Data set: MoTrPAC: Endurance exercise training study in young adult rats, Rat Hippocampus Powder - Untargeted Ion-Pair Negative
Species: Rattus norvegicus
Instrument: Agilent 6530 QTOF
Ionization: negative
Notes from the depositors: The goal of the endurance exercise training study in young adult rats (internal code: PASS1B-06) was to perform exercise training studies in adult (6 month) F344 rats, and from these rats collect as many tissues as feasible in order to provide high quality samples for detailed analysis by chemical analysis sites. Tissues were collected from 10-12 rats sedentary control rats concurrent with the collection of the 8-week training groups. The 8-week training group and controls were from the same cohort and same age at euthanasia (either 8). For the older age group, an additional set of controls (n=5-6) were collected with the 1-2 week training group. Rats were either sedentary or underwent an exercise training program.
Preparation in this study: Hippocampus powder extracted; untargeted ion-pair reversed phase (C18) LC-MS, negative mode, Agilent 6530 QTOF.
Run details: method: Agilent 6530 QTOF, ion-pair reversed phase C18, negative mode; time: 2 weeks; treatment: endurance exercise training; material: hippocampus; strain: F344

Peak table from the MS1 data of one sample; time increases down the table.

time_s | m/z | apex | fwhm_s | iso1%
1024 | 1013.863 | 1.8e3 | 12 | -
1024 | 834.640 | 1.3e3 | 8 | -
1025 | 428.252 | 2.8e3 | 11 | -
1025 | 510.255 | 2.6e3 | 13 | -
1025 | 1069.595 | 1.9e3 | 7 | -
1025 | 948.971 | 1.7e3 | 10 | -
1026 | 947.970 | 3.7e3 | 8 | 69
1026 | 957.473 | 2.3e3 | 9 | 83
1026 | 931.528 | 1.3e3 | 13 | -
1026 | 491.320 | 1.0e3 | 10 | -
1027 | 958.963 | 2.9e3 | 9 | 84
1027 | 937.478 | 2.5e3 | 11 | 70
1027 | 1031.877 | 2.0e3 | 12 | -
1027 | 572.313 | 1.7e3 | 11 | -
1027 | 834.656 | 1.1e3 | 9 | -
1028 | 763.583 | 1.3e3 | 11 | -
1029 | 564.345 | 3.4e3 | 7 | 51
1029 | 847.523 | 1.6e3 | 31 | 53
1029 | 1180.002 | 1.3e3 | 11 | 124
1030 | 1159.000 | 4.2e3 | 9 | 100
1030 | 1137.513 | 3.8e3 | 10 | 96
1030 | 1105.036 | 2.9e3 | 11 | 107
1030 | 763.543 | 1.9e3 | 37 | -
1030 | 391.285 | 1.6e3 | 7 | -
1030 | 1115.520 | 1.2e3 | 10 | 144
1030 | 383.316 | 1.1e3 | 7 | -
1031 | 782.550 | 1.6e3 | 22 | -
1031 | 748.614 | 1.3e3 | 12 | -
1031 | 352.245 | 1.3e3 | 15 | -
1031 | 959.623 | 1.2e3 | 21 | -
1032 | 940.605 | 1.2e3 | 29 | -
1033 | 327.197 | 4.3e3 | 27 | -
1033 | 446.332 | 3.5e3 | 7 | 32
1033 | 1115.020 | 1.6e3 | 9 | -
1033 | 915.538 | 1.2e3 | 10 | -
1033 | 836.537 | 1.1e3 | 17 | -
1033 | 463.289 | 1.1e3 | 6 | -
1034 | 775.591 | 1.4e3 | 43 | -
1034 | 1097.034 | 1.2e3 | 15 | -
1034 | 1118.514 | 1.1e3 | 11 | -
1035 | 761.582 | 4.0e3 | 60 | -
1035 | 409.311 | 3.9e3 | 8 | 42
1035 | 886.575 | 1.9e3 | 23 | -
1035 | 834.588 | 1.6e3 | 18 | -
1035 | 879.557 | 1.5e3 | 10 | -
1035 | 847.557 | 1.5e3 | 19 | -
1036 | 864.596 | 2.2e3 | 22 | -
1036 | 820.566 | 2.0e3 | 10 | -
1036 | 838.574 | 1.9e3 | 14 | -
1036 | 821.630 | 1.8e3 | 7 | -
1036 | 960.591 | 1.3e3 | 11 | -
1036 | 328.198 | 1.1e3 | 19 | -
1036 | 863.605 | 1.1e3 | 9 | -
1036 | 862.635 | 1.1e3 | 11 | -
1036 | 882.520 | 1.0e3 | 17 | -
1037 | 472.347 | 3.1e3 | 8 | 34
1037 | 778.574 | 1.2e3 | 59 | -
1038 | 928.533 | 1.7e3 | 29 | -
1039 | 1076.533 | 2.7e3 | 15 | -
1039 | 863.491 | 2.5e3 | 7 | -
1039 | 820.633 | 2.0e3 | 10 | -
1039 | 743.643 | 1.6e3 | 30 | -
1039 | 880.531 | 1.3e3 | 13 | -
1039 | 748.605 | 1.2e3 | 19 | -
1039 | 638.983 | 1.1e3 | 23 | -
1040 | 886.589 | 2.4e3 | 21 | -
1040 | 781.568 | 2.1e3 | 21 | -
1041 | 803.615 | 2.0e3 | 34 | -
1041 | 930.560 | 1.1e3 | 6 | -
1042 | 427.322 | 2.8e3 | 8 | -
1042 | 840.494 | 1.7e3 | 8 | -
1042 | 749.615 | 1.2e3 | 27 | -
1043 | 652.596 | 4.2e3 | 28 | -
1043 | 878.515 | 2.6e3 | 54 | -
1043 | 956.636 | 2.3e3 | 36 | -
1043 | 747.616 | 2.1e3 | 27 | -
1043 | 878.558 | 1.4e3 | 8 | -
1043 | 858.562 | 1.2e3 | 11 | -
1043 | 818.524 | 1.0e3 | 11 | -
1044 | 509.325 | 1.0e3 | 5 | -
1044 | 848.519 | 1.0e3 | 8 | -
1045 | 701.594 | 2.7e3 | 22 | -
1045 | 705.577 | 2.3e3 | 25 | -
1045 | 838.557 | 1.5e3 | 12 | -
1045 | 779.579 | 1.2e3 | 16 | -
1045 | 641.957 | 1.1e3 | 17 | -
1045 | 491.999 | 1.0e3 | 12 | -
1046 | 766.558 | 2.0e3 | 13 | -
1046 | 743.634 | 1.4e3 | 9 | -
1046 | 850.559 | 1.4e3 | 5 | -
1046 | 783.564 | 1.4e3 | 6 | -
1046 | 340.210 | 1.1e3 | 25 | -
1047 | 670.629 | 3.2e3 | 27 | -
1047 | 963.494 | 1.3e3 | 18 | -
1048 | 872.571 | 3.7e3 | 25 | 55
1048 | 942.585 | 3.3e3 | 21 | -
1049 | 943.586 | 3.3e3 | 21 | -
1049 | 745.606 | 2.2e3 | 19 | -
1049 | 837.561 | 2.0e3 | 33 | -
